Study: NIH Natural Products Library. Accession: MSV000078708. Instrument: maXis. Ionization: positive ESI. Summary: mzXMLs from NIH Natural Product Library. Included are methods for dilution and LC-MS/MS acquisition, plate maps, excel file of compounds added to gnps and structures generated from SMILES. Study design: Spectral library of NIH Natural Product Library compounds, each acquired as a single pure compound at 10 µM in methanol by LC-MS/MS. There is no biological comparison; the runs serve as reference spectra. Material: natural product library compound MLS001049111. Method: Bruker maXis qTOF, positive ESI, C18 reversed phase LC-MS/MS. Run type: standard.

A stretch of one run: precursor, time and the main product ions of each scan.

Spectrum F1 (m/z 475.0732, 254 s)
128.1040, 40; 197.0482, 26; 199.0401, 41; 226.9584, 21; 239.0581, 34; 259.0781, 21; 261.0649, 28; 272.0892, 82; 275.0925, 31; 303.0626, 28; 303.1106, 77; 304.1174, 59; 312.9227, 26; 321.1199, 60; 322.1180, 32; 323.1231, 26; 349.1125, 36; 350.1177, 22; 360.1267, 44; 361.1412, 26; 388.1632, 100; 389.1659, 74

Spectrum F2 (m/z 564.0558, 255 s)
130.0832, 79; 149.0253, 28; 156.0725, 32; 177.0610, 27; 184.1003, 30; 187.7801, 27; 201.1183, 58; 202.1282, 31; 203.9176, 36; 233.0698, 32; 240.0626, 29; 244.1283, 28; 265.0953, 84; 293.0888, 100; 294.0920, 46; 294.1210, 27; 327.1353, 29; 364.1274, 29; 413.0830, 30; 478.0622, 27; 531.1669, 31; 550.1541, 29

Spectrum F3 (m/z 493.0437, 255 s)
103.0539, 6; 112.0760, 6; 130.0855, 17; 146.0236, 21; 147.0237, 3; 163.0495, 10; 247.0885, 2; 265.0967, 100; 266.0999, 20; 275.0774, 2; 293.0907, 16; 294.0940, 3

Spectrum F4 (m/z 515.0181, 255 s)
112.0405, 14; 163.0487, 21; 163.0716, 14; 185.0265, 29; 186.0406, 14; 223.1054, 100; 252.1638, 16; 257.0793, 35; 265.0972, 71; 293.0951, 19; 294.0905, 17; 315.0769, 38; 332.8479, 13; 342.1249, 15; 354.1424, 14; 358.1153, 82; 359.1195, 19; 386.1156, 19; 404.1168, 41; 404.7767, 13; 433.2503, 14; 459.2305, 15

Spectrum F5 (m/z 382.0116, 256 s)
103.0535, 16; 104.0582, 3; 105.8710, 3; 145.0331, 6; 145.8610, 3; 146.0223, 68; 147.0270, 11; 163.0497, 19; 209.8549, 3; 212.0257, 3; 220.0768, 6; 239.8281, 2; 247.0889, 10; 248.0904, 3; 257.0736, 2; 262.1306, 3; 265.0958, 100; 265.1619, 3; 266.0998, 20; 267.1024, 4; 275.0815, 6; 290.0463, 3

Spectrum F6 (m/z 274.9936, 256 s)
103.0577, 22; 141.0634, 27; 145.9341, 26; 146.0254, 28; 153.0441, 36; 157.1012, 35; 164.0592, 33; 166.0152, 29; 168.0267, 28; 176.0429, 30; 176.1407, 28; 186.0496, 33; 198.0406, 26; 203.0064, 22; 208.9333, 27; 216.0498, 28; 222.0331, 33; 240.0563, 29; 247.1042, 27; 255.0258, 28; 255.2356, 21; 257.0807, 100

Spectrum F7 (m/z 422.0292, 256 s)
103.0529, 14; 112.0746, 5; 130.0884, 11; 131.0500, 5; 145.0818, 5; 146.0228, 44; 160.0914, 5; 163.0515, 12; 165.0703, 5; 182.9946, 5; 192.0783, 6; 201.7747, 4; 221.0872, 5; 221.1138, 6; 222.0975, 5; 257.3162, 5; 260.7693, 5; 265.0355, 6; 265.0952, 100; 266.0636, 5; 266.0977, 31; 267.1034, 8

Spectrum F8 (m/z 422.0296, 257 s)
103.0545, 11; 112.0743, 5; 118.0647, 3; 120.0386, 5; 128.0577, 5; 130.0853, 7; 146.0233, 29; 147.0268, 5; 163.0505, 15; 187.0512, 3; 191.8745, 3; 216.1320, 3; 222.0877, 4; 246.0732, 3; 257.1697, 3; 265.0962, 100; 265.7654, 3; 266.0976, 25; 267.1089, 4; 268.1044, 3; 293.0900, 6; 315.1560, 3

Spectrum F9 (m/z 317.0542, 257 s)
105.0495, 3; 118.0518, 3; 119.0598, 10; 120.0626, 3; 131.0639, 3; 132.0551, 3; 133.0706, 9; 138.0868, 3; 145.0389, 3; 146.0329, 7; 147.0979, 3; 160.0857, 100; 161.0890, 13; 163.0608, 3; 170.0465, 4; 170.9236, 3; 194.0697, 4; 196.0378, 4; 217.0313, 3; 265.0883, 4; 271.1494, 4; 272.1564, 3

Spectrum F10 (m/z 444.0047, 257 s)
141.0872, 38; 146.0209, 58; 149.0621, 51; 152.0601, 47; 163.0541, 49; 185.0306, 48; 189.0974, 72; 194.0531, 42; 230.0336, 50; 248.8534, 34; 255.0262, 53; 265.0995, 100; 284.1352, 51; 287.0446, 67; 287.0795, 51; 312.0620, 58; 315.0622, 49; 319.2217, 42; 404.6933, 54; 413.2543, 42; 423.9022, 63; 434.6815, 51

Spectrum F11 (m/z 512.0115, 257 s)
109.1419, 11; 112.0470, 10; 121.0635, 12; 130.0912, 25; 131.0866, 12; 163.0566, 11; 184.2382, 11; 215.0595, 11; 223.1032, 28; 239.0702, 62; 249.0553, 12; 257.0867, 13; 265.0977, 100; 266.1021, 24; 277.0475, 11; 287.1828, 11; 293.0959, 17; 315.0738, 33; 339.0975, 11; 358.1143, 48; 359.1188, 14; 369.1073, 14

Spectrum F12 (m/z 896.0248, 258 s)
223.1049, 35; 258.2560, 36; 263.1244, 26; 314.0757, 31; 370.9619, 44; 387.9577, 39; 404.1576, 28; 405.2019, 24; 440.0926, 24; 460.8705, 29; 508.4837, 23; 515.1899, 100; 516.1956, 33; 516.3377, 23; 517.1611, 31; 531.1406, 80; 537.1615, 53; 551.0380, 23; 553.1471, 28; 582.1223, 24; 778.5870, 27; 885.9660, 30

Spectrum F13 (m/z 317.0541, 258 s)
103.0562, 5; 118.0531, 7; 119.0618, 15; 123.9648, 6; 126.0588, 5; 133.0767, 6; 134.0701, 6; 138.0985, 6; 147.0310, 7; 150.8681, 6; 159.0768, 6; 159.9708, 6; 160.0859, 100; 161.0896, 17; 186.0527, 6; 188.1216, 5; 201.0887, 6; 222.9707, 6; 248.9948, 5; 261.0430, 5; 265.0997, 6; 271.1555, 7

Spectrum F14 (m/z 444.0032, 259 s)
124.8661, 8; 146.0218, 90; 147.0223, 90; 152.0733, 73; 205.0822, 40; 208.1232, 77; 211.0708, 67; 213.0969, 65; 246.0888, 15; 247.0858, 65; 266.0966, 42; 280.1036, 75; 315.0699, 100; 315.2232, 17; 316.0895, 62; 333.0555, 80; 333.1172, 57; 334.0806, 50; 412.6719, 32

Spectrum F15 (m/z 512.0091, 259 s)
130.0858, 24; 131.0912, 8; 146.0241, 12; 147.0231, 7; 163.0493, 8; 185.0319, 8; 198.0447, 8; 223.1049, 33; 224.0582, 8; 239.0702, 16; 257.0797, 28; 258.0794, 11; 265.0958, 100; 266.0967, 11; 293.0929, 33; 314.0911, 9; 315.0743, 16; 358.1126, 35; 359.1199, 10; 386.1011, 8; 387.1172, 8; 404.1191, 14

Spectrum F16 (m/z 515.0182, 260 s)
130.0851, 29; 152.0658, 16; 185.0355, 24; 223.1045, 65; 239.0650, 20; 249.0541, 17; 257.0788, 40; 258.0821, 18; 265.0959, 100; 266.0973, 21; 275.0776, 20; 293.0892, 30; 294.0911, 19; 314.0887, 28; 315.0772, 50; 333.0819, 17; 354.1499, 16; 358.1150, 95; 359.1246, 47; 360.1196, 23; 386.1093, 19; 404.1205, 51

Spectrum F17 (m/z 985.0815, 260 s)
95.8656, 8; 112.0778, 7; 122.9585, 6; 130.0854, 65; 131.0864, 7; 168.1612, 7; 201.1228, 18; 202.1277, 6; 265.0953, 56; 266.0988, 11; 293.0925, 100; 294.0967, 8; 360.1171, 6; 364.1272, 18; 365.1262, 12; 389.1187, 6; 493.1982, 9; 494.2047, 7; 515.2244, 6; 537.1680, 6; 549.1658, 7; 730.7784, 6

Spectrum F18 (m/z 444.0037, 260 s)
103.0558, 65; 133.0811, 53; 146.0280, 51; 163.0457, 75; 187.8022, 56; 195.0246, 60; 198.9717, 56; 201.9927, 64; 209.0773, 54; 222.9617, 65; 236.9061, 53; 246.1355, 62; 265.1297, 58; 266.1026, 61; 285.7644, 46; 287.0717, 79; 315.0693, 100; 333.0866, 57; 334.0985, 58; 359.0716, 47; 362.0875, 51; 403.2010, 64

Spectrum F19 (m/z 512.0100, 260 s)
112.0757, 34; 130.0864, 35; 223.1041, 98; 238.0563, 20; 239.0643, 31; 240.0675, 19; 251.0370, 21; 258.0777, 27; 264.2846, 23; 265.0933, 79; 266.1018, 26; 283.0591, 19; 293.0908, 43; 315.0736, 62; 331.0134, 19; 333.0815, 29; 358.1183, 100; 359.1250, 28; 369.1112, 36; 402.0309, 23; 422.9559, 20; 427.0878, 22

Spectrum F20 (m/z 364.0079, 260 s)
102.9750, 19; 119.0484, 23; 128.0643, 13; 130.0631, 17; 133.0421, 22; 134.0749, 20; 177.0957, 36; 183.1510, 27; 207.1107, 22; 209.0029, 23; 221.0815, 26; 242.1208, 24; 257.0738, 42; 265.1010, 100; 265.9600, 14; 297.2976, 30; 336.1242, 25; 339.2293, 18

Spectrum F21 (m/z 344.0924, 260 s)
97.9286, 7; 119.0589, 8; 157.1039, 6; 157.1313, 7; 159.0733, 6; 159.1260, 7; 160.0860, 100; 161.0876, 16; 163.0464, 7; 164.9886, 10; 175.0516, 8; 185.1228, 6; 186.1258, 6; 195.0107, 5; 231.1003, 7; 257.0866, 6; 265.1038, 7; 266.1645, 9; 271.1558, 24; 272.1562, 7; 277.0937, 8; 285.0751, 6

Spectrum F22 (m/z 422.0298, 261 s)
103.0536, 10; 107.0631, 3; 112.0737, 3; 123.0579, 2; 130.0861, 14; 131.0476, 3; 131.0889, 4; 146.0231, 50; 147.0266, 9; 160.0749, 3; 163.0493, 21; 217.0987, 8; 218.0963, 3; 222.0905, 6; 247.0871, 9; 248.0868, 3; 265.0974, 100; 266.1003, 21; 267.1027, 5; 275.0815, 5; 288.1671, 7; 293.0917, 5

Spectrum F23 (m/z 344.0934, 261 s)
109.0962, 20; 119.0623, 21; 123.0800, 17; 139.1154, 21; 160.0488, 24; 160.0859, 100; 161.0896, 21; 163.0542, 17; 166.9503, 23; 172.0887, 22; 185.1342, 27; 201.0576, 19; 215.0946, 19; 217.0577, 25; 228.1598, 20; 229.1560, 19; 237.0135, 26; 271.1537, 39; 272.1695, 23; 273.1653, 21; 289.0273, 26; 331.0462, 19

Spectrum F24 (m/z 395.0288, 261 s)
107.0615, 76; 110.1067, 16; 117.0957, 17; 135.0548, 100; 136.0410, 17; 136.0619, 39; 137.1179, 16; 177.0561, 24; 177.0909, 23; 179.1145, 20; 189.0591, 16; 205.0526, 26; 206.0466, 29; 217.0524, 18; 245.0377, 19; 260.0118, 23; 260.1017, 19; 279.0420, 21; 302.9351, 18; 303.0667, 24; 338.9620, 22; 340.0915, 18

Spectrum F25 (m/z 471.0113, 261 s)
108.0737, 27; 109.9689, 24; 124.9907, 20; 135.0538, 33; 150.1600, 20; 156.0449, 51; 156.9169, 22; 157.0503, 22; 158.0424, 25; 179.1171, 22; 193.0978, 23; 196.0573, 21; 197.0470, 100; 198.0539, 61; 199.0442, 55; 200.0486, 22; 231.0520, 24; 239.0534, 25; 288.1348, 22; 288.7973, 31; 323.1116, 54; 415.1032, 31

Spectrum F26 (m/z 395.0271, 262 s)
107.0609, 68; 108.0617, 12; 119.0354, 10; 130.0926, 10; 130.9271, 12; 135.0283, 11; 135.0559, 100; 136.0538, 19; 149.0257, 12; 186.9576, 12; 201.0744, 14; 205.0480, 15; 209.0543, 12; 217.0484, 10; 217.0751, 10; 260.1046, 12; 261.1135, 13; 265.0940, 11; 268.0250, 15; 273.1184, 13; 328.0904, 13; 339.0969, 27

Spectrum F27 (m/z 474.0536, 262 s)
135.0798, 41; 156.0392, 17; 157.1113, 15; 169.0527, 16; 184.0471, 31; 193.0561, 16; 197.0461, 46; 198.0512, 35; 199.0437, 17; 200.0540, 17; 234.8977, 15; 239.0555, 100; 241.0635, 15; 298.0942, 15; 313.1203, 18; 322.9017, 15; 323.1091, 78; 324.1191, 36; 390.1564, 16; 391.1640, 17; 415.0840, 21; 471.1665, 20

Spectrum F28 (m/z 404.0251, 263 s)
127.0303, 31; 140.8744, 52; 160.0856, 100; 161.0867, 41; 167.0813, 24; 178.1195, 34; 191.8523, 28; 223.0716, 24; 234.8794, 28; 251.0706, 62; 252.0723, 31; 253.0655, 29; 261.1521, 29; 270.2224, 38; 276.9412, 31; 279.0517, 35; 286.9600, 28; 303.1566, 25; 315.9618, 27; 336.1303, 45; 355.1675, 35; 359.0527, 26

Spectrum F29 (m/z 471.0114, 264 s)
135.0849, 11; 136.0667, 7; 149.0733, 17; 156.0436, 12; 157.0510, 18; 159.0489, 7; 160.0310, 7; 165.1113, 8; 169.0510, 15; 171.0482, 11; 183.0351, 10; 197.0462, 100; 198.0525, 31; 199.0450, 37; 200.0524, 23; 211.0532, 7; 219.1413, 8; 239.0578, 7; 323.1104, 13; 390.1579, 8; 394.9982, 9; 415.1031, 19

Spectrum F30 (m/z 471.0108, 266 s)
108.0699, 4; 121.0760, 4; 135.0572, 3; 143.0394, 2; 149.0717, 5; 155.0471, 5; 156.0450, 12; 157.0520, 11; 158.0401, 6; 161.0751, 2; 164.9886, 2; 165.0065, 2; 169.0532, 15; 172.0494, 2; 193.7841, 2; 197.0477, 100; 198.0518, 25; 199.0443, 28; 200.0518, 4; 303.1254, 3; 415.1030, 4; 417.1042, 5

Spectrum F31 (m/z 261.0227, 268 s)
105.0699, 26; 106.0698, 37; 133.0674, 32; 134.9359, 31; 161.0222, 9; 161.0554, 59; 162.0644, 44; 164.1614, 24; 165.9077, 19; 175.0746, 29; 176.0846, 100; 177.0904, 45; 204.0712, 40; 205.0821, 36

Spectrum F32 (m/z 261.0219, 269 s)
101.9474, 16; 105.0718, 23; 107.9556, 22; 120.8773, 23; 133.0581, 22; 149.1299, 24; 159.0831, 21; 161.0587, 88; 162.0589, 25; 162.0634, 23; 175.0704, 100; 175.0981, 31; 176.0826, 64; 185.8705, 18; 189.0916, 19; 194.0639, 19; 194.8994, 27; 199.0502, 17; 204.0741, 40; 217.1687, 23; 247.1261, 20; 255.0289, 17

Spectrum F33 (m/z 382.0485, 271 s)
105.0574, 18; 107.0605, 24; 108.0657, 49; 119.0592, 71; 120.0436, 90; 120.0788, 26; 130.0879, 15; 132.0703, 24; 133.0401, 100; 135.0564, 69; 146.0930, 20; 147.0539, 83; 148.0647, 16; 162.0558, 22; 163.1232, 88; 164.1293, 19; 175.0844, 29; 179.0470, 23; 189.1029, 73; 217.0951, 49; 244.1044, 30; 265.1693, 19

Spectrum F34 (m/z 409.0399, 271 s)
95.0591, 4; 107.0601, 41; 107.9576, 4; 108.0614, 6; 129.9276, 4; 135.0550, 100; 136.0605, 17; 191.0708, 13; 203.0689, 6; 219.0634, 17; 220.0672, 6; 231.0648, 17; 251.8761, 4; 259.0611, 6; 259.8251, 4; 274.1220, 5; 275.1267, 4; 287.1273, 13; 312.0326, 4; 341.1144, 5; 353.1123, 30; 354.1112, 8

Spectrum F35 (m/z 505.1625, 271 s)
99.9656, 54; 129.9926, 49; 135.0513, 54; 173.0034, 58; 198.0545, 58; 213.1370, 52; 219.0822, 55; 222.9108, 52; 252.9639, 54; 262.8044, 63; 267.0643, 51; 269.8754, 57; 314.2056, 69; 322.8620, 61; 332.1110, 70; 351.0866, 70; 351.1351, 73; 390.9065, 100; 396.1497, 67; 446.2003, 67; 460.0964, 49; 503.2956, 55

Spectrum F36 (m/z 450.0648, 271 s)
106.0676, 41; 107.0593, 94; 119.0566, 31; 135.0564, 100; 138.9696, 29; 150.9020, 39; 160.0871, 58; 161.0370, 38; 161.0673, 35; 172.8908, 34; 182.0373, 42; 189.0340, 36; 205.1301, 31; 267.2722, 38; 271.1544, 81; 272.1525, 31; 277.9022, 33; 285.9457, 32; 353.1229, 30; 403.1924, 31; 409.1805, 40; 410.2043, 31

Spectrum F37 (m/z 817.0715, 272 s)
107.0594, 8; 135.0542, 14; 136.0624, 6; 231.0666, 4; 287.1254, 4; 315.1196, 2; 341.1030, 2; 353.1119, 29; 354.1159, 13; 409.1744, 100; 410.1786, 27; 411.1789, 5

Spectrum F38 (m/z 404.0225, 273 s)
107.0607, 68; 109.0211, 16; 121.0370, 16; 135.0535, 100; 136.0577, 13; 177.0567, 14; 182.0587, 13; 191.0644, 14; 203.0119, 19; 203.1055, 14; 209.0166, 16; 231.0670, 17; 247.0664, 13; 251.0623, 13; 257.0885, 22; 258.0956, 17; 274.1327, 15; 287.1215, 18; 293.1967, 14; 299.9178, 18; 348.6853, 14; 353.1141, 35

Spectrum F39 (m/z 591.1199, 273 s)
107.0613, 26; 108.0629, 7; 130.1038, 3; 135.0535, 38; 136.0608, 22; 146.1841, 3; 219.0656, 11; 231.0656, 10; 247.0681, 5; 259.0627, 5; 275.1195, 5; 287.1232, 3; 288.1303, 4; 325.1119, 5; 349.2430, 3; 353.1135, 58; 354.1150, 10; 397.1724, 3; 409.1739, 100; 409.5031, 3; 410.1754, 21; 411.1762, 7

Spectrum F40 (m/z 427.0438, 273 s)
107.0591, 44; 108.0608, 40; 121.0392, 38; 135.0564, 100; 152.0459, 39; 169.0342, 38; 174.8933, 34; 181.0504, 36; 189.1681, 40; 191.0754, 31; 203.0743, 42; 228.0270, 46; 231.0545, 39; 246.0757, 31; 259.0551, 34; 271.0045, 31; 287.1316, 38; 341.1142, 37; 353.1057, 36; 355.1219, 36; 409.1641, 51; 410.1798, 36

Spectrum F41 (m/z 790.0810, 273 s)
107.0611, 12; 115.0797, 3; 120.0442, 3; 135.0534, 18; 136.0617, 7; 162.0534, 18; 163.0588, 5; 163.1198, 2; 172.2163, 2; 217.0953, 2; 219.0663, 2; 259.0615, 2; 260.0625, 2; 287.1235, 7; 353.1114, 25; 354.1153, 10; 355.1180, 3; 381.1762, 15; 382.1801, 7; 409.1735, 100; 410.1765, 23; 411.1802, 7

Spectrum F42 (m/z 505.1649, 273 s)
107.0579, 48; 135.0565, 100; 136.0592, 44; 170.9961, 52; 199.0528, 44; 221.0426, 44; 256.1010, 49; 265.0912, 45; 277.0667, 48; 309.1039, 46; 341.1045, 41; 353.1183, 58; 358.4000, 48; 407.0340, 44; 409.1707, 71; 429.2822, 44; 430.2889, 49; 431.1481, 43; 447.2855, 43; 473.9760, 43; 488.3344, 45; 503.2732, 53

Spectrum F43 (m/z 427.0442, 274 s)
107.0593, 64; 135.0573, 43; 136.0586, 32; 149.0400, 34; 159.0505, 31; 219.0631, 38; 231.0728, 44; 233.9711, 34; 234.0442, 31; 241.2573, 36; 251.1061, 33; 251.3112, 36; 275.1256, 36; 301.0082, 33; 311.1194, 38; 313.1166, 37; 353.1050, 74; 354.1086, 37; 369.1083, 37; 381.1738, 37; 409.1706, 100; 410.1718, 37

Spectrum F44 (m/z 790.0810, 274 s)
95.0600, 4; 107.0601, 11; 120.0441, 7; 135.0547, 20; 136.0618, 12; 162.0540, 39; 163.0571, 6; 231.0668, 8; 287.1304, 6; 288.1174, 5; 315.1219, 9; 316.1234, 4; 341.1027, 5; 353.1122, 29; 354.1154, 10; 381.1797, 29; 382.1808, 10; 409.1737, 100; 410.1119, 4; 410.1807, 30; 410.4223, 4; 411.1748, 7

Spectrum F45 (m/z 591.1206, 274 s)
95.0594, 3; 107.0604, 33; 108.0643, 9; 126.1167, 3; 135.0555, 42; 136.0617, 27; 137.0635, 3; 156.9416, 4; 203.0745, 3; 219.0606, 7; 231.0623, 7; 255.8719, 3; 259.8894, 3; 287.1237, 10; 315.1190, 3; 341.1147, 4; 353.1129, 43; 354.1159, 11; 408.3926, 3; 409.1736, 100; 410.1775, 33; 411.1686, 4

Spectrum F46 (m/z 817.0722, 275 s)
107.0605, 10; 135.0550, 20; 136.0606, 8; 137.0679, 5; 187.8866, 2; 219.0634, 3; 231.0659, 3; 247.0541, 3; 259.0622, 4; 275.7136, 3; 287.1283, 4; 301.1316, 3; 315.1281, 5; 353.1116, 26; 354.1170, 7; 355.1214, 4; 408.1735, 7; 409.1747, 100; 410.1775, 37; 411.1785, 9; 431.1592, 3; 432.1642, 3

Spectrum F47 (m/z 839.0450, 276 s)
117.1019, 17; 177.0267, 19; 196.0653, 13; 217.0837, 13; 349.1242, 15; 356.2032, 17; 357.1880, 16; 431.1555, 100; 431.3923, 15; 432.1627, 57; 439.2030, 14; 440.1445, 25; 447.2059, 16; 449.1567, 15; 477.1708, 16; 480.7425, 14; 556.1648, 13; 570.0927, 16; 632.7375, 14; 640.7026, 14; 641.2236, 16; 810.1772, 17

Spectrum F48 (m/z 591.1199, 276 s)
100.9171, 7; 107.0598, 17; 108.0608, 8; 112.0784, 7; 116.0833, 9; 135.0567, 25; 136.0624, 22; 182.0911, 8; 182.1180, 8; 201.1504, 7; 205.2044, 7; 219.0649, 9; 232.0601, 8; 260.0659, 7; 274.1427, 8; 287.1405, 8; 353.1154, 46; 354.1229, 19; 409.1713, 100; 410.1805, 17; 459.1494, 7; 525.1159, 7

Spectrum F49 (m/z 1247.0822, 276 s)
263.2047, 13; 335.1685, 10; 341.6526, 11; 345.4116, 11; 424.1666, 27; 431.1574, 100; 431.9919, 11; 432.1573, 33; 433.1620, 10; 441.1447, 10; 446.1524, 99; 447.1512, 27; 448.1657, 11; 458.1463, 10; 476.1579, 11; 602.1908, 10; 627.0381, 10; 661.0737, 12; 841.3351, 17; 842.3774, 14; 863.5082, 11; 888.2824, 11

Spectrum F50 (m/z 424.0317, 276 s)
98.9830, 59; 119.1612, 68; 133.0648, 52; 135.0744, 49; 140.1075, 48; 162.0640, 47; 189.0312, 52; 200.0452, 54; 206.0576, 61; 214.0693, 93; 217.0923, 100; 220.1292, 48; 232.0837, 47; 242.0615, 49; 245.0434, 52; 245.0775, 48; 250.1008, 47; 262.1110, 47; 265.0677, 61; 269.1205, 56; 317.0661, 47; 386.1673, 60

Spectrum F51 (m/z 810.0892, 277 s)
107.0603, 8; 135.0547, 12; 136.0627, 9; 231.0640, 5; 259.0599, 3; 274.1234, 2; 287.1232, 6; 316.1205, 2; 341.1151, 4; 353.1110, 28; 354.1140, 7; 409.1737, 100; 410.1758, 26; 411.1764, 7

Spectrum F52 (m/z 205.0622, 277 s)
97.0284, 26; 107.0704, 26; 112.9354, 22; 113.8531, 16; 115.0491, 22; 121.0129, 5; 121.0282, 4; 127.8727, 15; 132.0611, 20; 134.8940, 20; 135.0537, 100; 135.0813, 22; 136.0592, 16; 147.0589, 23; 159.0730, 18; 161.0585, 26; 165.0778, 17; 171.0429, 7; 173.0740, 22; 173.1028, 24; 175.0381, 16; 189.0592, 23

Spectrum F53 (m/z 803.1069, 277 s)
140.1064, 4; 141.1120, 2; 153.1155, 3; 180.1014, 6; 189.0903, 3; 205.0850, 4; 217.0833, 6; 234.1110, 3; 245.0794, 23; 262.1059, 21; 263.1109, 4; 274.1063, 3; 275.1070, 2; 356.1831, 100; 357.1883, 22; 384.1812, 14; 385.1815, 3; 402.1891, 21; 403.1927, 3; 404.1977, 4; 446.1515, 3

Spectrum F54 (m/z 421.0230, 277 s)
112.1130, 76; 153.1114, 38; 159.0755, 66; 161.0976, 40; 179.0385, 56; 180.0368, 39; 180.1009, 38; 189.0911, 65; 190.1000, 39; 196.0611, 40; 205.0777, 61; 214.0766, 38; 217.0828, 77; 218.0905, 39; 232.0853, 96; 245.0746, 100; 247.0945, 38; 262.1051, 73; 264.1191, 45; 265.0995, 69; 356.1790, 76; 364.1197, 46

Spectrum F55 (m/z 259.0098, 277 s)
95.0914, 32; 128.0610, 32; 139.0376, 39; 141.0751, 34; 155.0324, 35; 166.0561, 34; 175.0737, 86; 176.0811, 100; 179.0474, 39; 186.0576, 45; 189.0896, 38; 196.0763, 35; 197.0445, 71; 212.0632, 35; 213.0237, 38; 213.0701, 34; 215.0386, 32; 217.0864, 47; 218.1111, 41; 230.0805, 58; 231.0817, 61; 255.0474, 38

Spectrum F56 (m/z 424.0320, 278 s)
100.9770, 34; 112.1120, 35; 117.0199, 45; 136.0661, 35; 151.0609, 35; 153.0783, 37; 163.1248, 35; 176.0823, 37; 189.0909, 39; 196.0672, 81; 204.0738, 38; 206.0873, 36; 214.0668, 50; 214.0968, 44; 215.0502, 63; 217.0866, 60; 231.8325, 35; 245.0784, 100; 262.0658, 37; 263.0591, 37; 265.0973, 36; 356.1800, 54

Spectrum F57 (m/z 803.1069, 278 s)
95.0849, 2; 112.1128, 4; 140.1060, 3; 152.1071, 2; 153.1141, 3; 180.1025, 9; 217.0836, 6; 245.0798, 15; 246.0795, 3; 262.1053, 18; 263.1091, 4; 274.1057, 3; 356.1846, 100; 357.1872, 20; 358.1865, 3; 384.1797, 14; 385.1807, 6; 402.1896, 20; 403.1932, 5

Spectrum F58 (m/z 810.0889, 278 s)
95.0623, 5; 107.0577, 9; 135.0529, 17; 136.0581, 9; 156.0809, 5; 215.8945, 6; 219.0732, 4; 247.0757, 5; 250.9355, 4; 274.1296, 5; 290.0391, 5; 315.1143, 8; 353.1111, 39; 354.1132, 17; 356.1868, 5; 359.1920, 5; 382.1920, 4; 408.1489, 5; 409.1737, 100; 410.1779, 20; 411.1752, 6; 487.2045, 6

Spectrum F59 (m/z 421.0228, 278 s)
124.1129, 19; 152.1062, 17; 174.0651, 17; 176.0982, 20; 178.0102, 17; 183.0267, 17; 189.0900, 54; 190.0948, 19; 204.0710, 21; 205.0839, 23; 214.0705, 37; 217.0869, 79; 232.0854, 33; 238.0718, 18; 245.0777, 33; 260.0688, 18; 262.1066, 59; 263.1098, 40; 312.0710, 17; 313.0175, 18; 356.1821, 100; 357.1868, 31

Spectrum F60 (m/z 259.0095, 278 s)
95.0842, 34; 110.9754, 43; 132.0176, 36; 136.8287, 40; 137.0336, 44; 145.0648, 32; 161.0575, 69; 166.0188, 32; 167.0742, 62; 169.0031, 34; 171.8899, 34; 175.0784, 58; 176.0830, 100; 181.0262, 40; 191.1001, 34; 201.0467, 34; 204.0772, 46; 205.0858, 39; 230.0784, 54; 240.0529, 42; 245.0183, 33; 257.0988, 34

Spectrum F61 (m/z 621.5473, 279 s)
141.8657, 20; 184.1026, 21; 196.0818, 22; 232.0848, 21; 245.0849, 34; 259.1904, 21; 307.1647, 23; 307.8068, 25; 356.1850, 87; 357.1873, 46; 362.9090, 25; 377.2007, 21; 395.8841, 21; 440.1386, 100; 441.1566, 38; 454.4612, 21; 455.4970, 21; 458.1467, 79; 459.1425, 55; 459.1830, 23; 476.1584, 48; 477.1640, 27

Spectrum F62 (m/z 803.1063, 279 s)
112.1118, 6; 132.8882, 3; 140.1100, 3; 152.1084, 6; 153.1146, 9; 180.1005, 8; 198.1161, 3; 204.0741, 3; 217.0840, 13; 218.0841, 4; 245.0804, 25; 246.0839, 10; 262.1075, 26; 263.1073, 6; 274.1073, 6; 275.1154, 4; 356.1841, 100; 357.1872, 20; 384.1791, 8; 385.1778, 4; 402.1929, 11; 403.1924, 4

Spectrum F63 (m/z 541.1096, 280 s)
95.0818, 65; 140.1087, 82; 180.1037, 25; 189.0861, 24; 195.1133, 30; 196.0652, 28; 205.0852, 59; 215.0212, 29; 217.0775, 27; 245.0762, 100; 262.1069, 27; 263.1046, 47; 274.1064, 45; 331.0166, 26; 356.1843, 70; 357.1986, 25; 383.1922, 44; 386.4726, 26; 420.1154, 30; 448.1448, 25; 495.2681, 35; 496.3145, 28
